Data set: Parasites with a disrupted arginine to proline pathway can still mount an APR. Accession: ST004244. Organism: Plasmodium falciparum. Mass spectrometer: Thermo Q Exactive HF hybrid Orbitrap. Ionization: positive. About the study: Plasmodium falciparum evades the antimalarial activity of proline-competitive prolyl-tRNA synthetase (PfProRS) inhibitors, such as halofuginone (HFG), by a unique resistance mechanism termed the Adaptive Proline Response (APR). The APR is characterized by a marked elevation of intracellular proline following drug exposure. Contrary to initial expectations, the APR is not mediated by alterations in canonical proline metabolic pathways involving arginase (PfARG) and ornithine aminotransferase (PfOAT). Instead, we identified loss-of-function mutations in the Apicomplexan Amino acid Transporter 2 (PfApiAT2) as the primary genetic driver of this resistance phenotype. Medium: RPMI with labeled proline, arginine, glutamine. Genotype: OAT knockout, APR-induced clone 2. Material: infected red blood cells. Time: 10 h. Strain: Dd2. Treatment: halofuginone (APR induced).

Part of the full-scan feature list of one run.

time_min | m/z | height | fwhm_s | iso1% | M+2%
7.39 | 794.546 | 3.8e5 | 5 | - | -
7.39 | 102.128 | 7.8e5 | 1 | - | -
7.39 | 689.558 | 7.3e5 | 3 | 38 | 10
7.39 | 144.982 | 4.1e5 | 4 | - | -
7.39 | 141.000 | 3.9e5 | 3 | - | -
7.40 | 146.165 | 9.2e5 | 3 | - | -
7.40 | 247.144 | 6.0e5 | 3 | 12 | -
7.41 | 793.543 | 7.9e5 | 4 | - | -
7.41 | 228.955 | 8.1e5 | 1 | - | -
7.41 | 236.164 | 5.8e5 | 3 | 16 | -
7.41 | 723.540 | 5.4e5 | 4 | 56 | -
7.41 | 711.540 | 4.7e5 | 3 | 41 | 11
7.42 | 158.027 | 1.1e6 | 3 | - | -
7.43 | 269.126 | 9.4e5 | 3 | 14 | -
7.44 | 697.524 | 1.0e6 | 2 | 32 | -
7.44 | 362.938 | 3.7e5 | 2 | - | -
7.47 | 703.364 | 9.1e5 | 4 | - | -
7.47 | 132.003 | 8.2e5 | 6 | - | -
7.47 | 107.727 | 6.2e5 | 7 | - | -
7.47 | 107.728 | 4.9e5 | 7 | - | -
7.47 | 70.541 | 4.0e5 | 6 | - | -
7.47 | 572.332 | 4.0e5 | 6 | - | -
7.47 | 236.071 | 3.7e6 | 6 | 12 | -
7.47 | 737.358 | 1.2e6 | 5 | 17 | -
7.47 | 771.351 | 1.2e6 | 6 | 146 | -
7.47 | 70.540 | 6.7e5 | 6 | - | -
7.47 | 90.730 | 5.9e5 | 7 | - | -
7.47 | 78.094 | 5.7e5 | 6 | - | -
7.47 | 669.371 | 5.0e5 | 4 | 72 | -
7.47 | 90.731 | 4.1e5 | 7 | - | -
7.47 | 85.648 | 3.9e5 | 6 | - | -
7.47 | 124.724 | 3.7e5 | 7 | - | -
7.48 | 668.869 | 2.6e6 | 5 | 14 | -
7.48 | 296.943 | 5.3e5 | 7 | - | -
7.49 | 295.942 | 1.3e6 | 7 | - | -
7.51 | 362.912 | 4.5e5 | 2 | - | -
7.53 | 74.096 | 1.8e6 | 1 | - | -
7.54 | 146.165 | 5.9e5 | 9 | - | -
7.54 | 216.923 | 1.3e6 | 1 | - | -
7.54 | 218.919 | 4.9e5 | 1 | - | -
7.54 | 420.884 | 4.2e5 | 3 | - | -
7.55 | 74.096 | 2.3e6 | 1 | - | -
7.55 | 80.948 | 5.7e5 | 1 | - | -
7.55 | 158.027 | 1.2e6 | 3 | - | -
7.56 | 118.065 | 4.6e5 | 3 | - | -
7.57 | 570.316 | 4.2e5 | 3 | 31 | -
7.57 | 198.185 | 2.7e6 | 2 | - | -
7.58 | 100.076 | 2.0e6 | 2 | - | -
7.58 | 644.389 | 3.9e5 | 3 | - | -
7.59 | 74.096 | 3.8e6 | 3 | - | -
7.59 | 126.137 | 1.2e6 | 1 | - | -
7.59 | 226.945 | 9.2e5 | 5 | - | -
7.59 | 80.131 | 6.2e5 | 1 | - | -
7.60 | 227.955 | 3.5e6 | 4 | - | -
7.60 | 196.170 | 2.1e6 | 4 | - | -
7.61 | 80.131 | 1.3e6 | 1 | - | -
7.61 | 118.065 | 3.9e5 | 3 | - | -
7.61 | 118.123 | 8.9e5 | 3 | 6 | -
7.62 | 198.185 | 2.9e6 | 1 | - | -
7.62 | 124.087 | 6.9e5 | 6 | - | -
7.62 | 118.086 | 5.6e5 | 6 | 6 | -
7.62 | 660.421 | 4.3e5 | 4 | - | -
7.63 | 158.027 | 1.4e6 | 3 | - | -
7.63 | 80.131 | 3.1e6 | 3 | 5 | -
7.63 | 306.075 | 2.4e6 | 4 | 8 | 2
7.63 | 510.037 | 4.3e5 | 4 | 10 | -
7.63 | 187.225 | 9.3e5 | 7 | - | -
7.63 | 164.930 | 8.1e5 | 1 | - | -
7.64 | 198.185 | 3.0e6 | 2 | - | -
7.64 | 238.088 | 5.8e5 | 4 | - | -
7.64 | 442.050 | 4.7e5 | 4 | 12 | -
7.64 | 374.062 | 4.0e5 | 4 | - | -
7.65 | 254.899 | 1.1e6 | 1 | - | -
7.66 | 196.170 | 2.3e6 | 4 | - | -
7.67 | 124.087 | 6.9e5 | 3 | - | -
7.67 | 226.946 | 4.5e5 | 4 | - | -
7.67 | 222.149 | 1.2e6 | 3 | 17 | -
7.67 | 662.823 | 4.5e5 | 4 | 10 | -
7.67 | 594.836 | 6.9e5 | 6 | 12 | -
7.67 | 730.811 | 3.7e5 | 3 | - | -
7.68 | 504.867 | 1.0e6 | 6 | - | -
7.68 | 100.076 | 2.4e6 | 7 | - | -
7.68 | 390.874 | 1.3e6 | 8 | - | -
7.68 | 526.849 | 9.8e5 | 4 | 6 | -
7.68 | 118.123 | 6.8e5 | 2 | - | -
7.69 | 262.907 | 3.3e6 | 1 | - | -
7.69 | 198.185 | 3.3e6 | 3 | - | -
7.69 | 124.938 | 9.4e5 | 2 | - | -
7.69 | 458.861 | 9.1e5 | 7 | - | -
7.69 | 144.982 | 6.0e5 | 7 | - | -
7.69 | 118.065 | 5.7e5 | 15 | - | -
7.69 | 510.833 | 8.4e5 | 6 | - | -
7.70 | 436.879 | 1.8e6 | 8 | - | -
7.70 | 368.892 | 1.6e6 | 7 | - | -
7.70 | 278.922 | 7.6e5 | 7 | - | -
7.70 | 594.376 | 4.5e5 | 5 | 36 | -
7.70 | 183.975 | 3.7e5 | 5 | - | -
7.70 | 194.115 | 1.0e6 | 12 | 13 | -
7.70 | 102.128 | 1.0e6 | 12 | - | -
7.71 | 126.137 | 2.3e6 | 2 | - | -
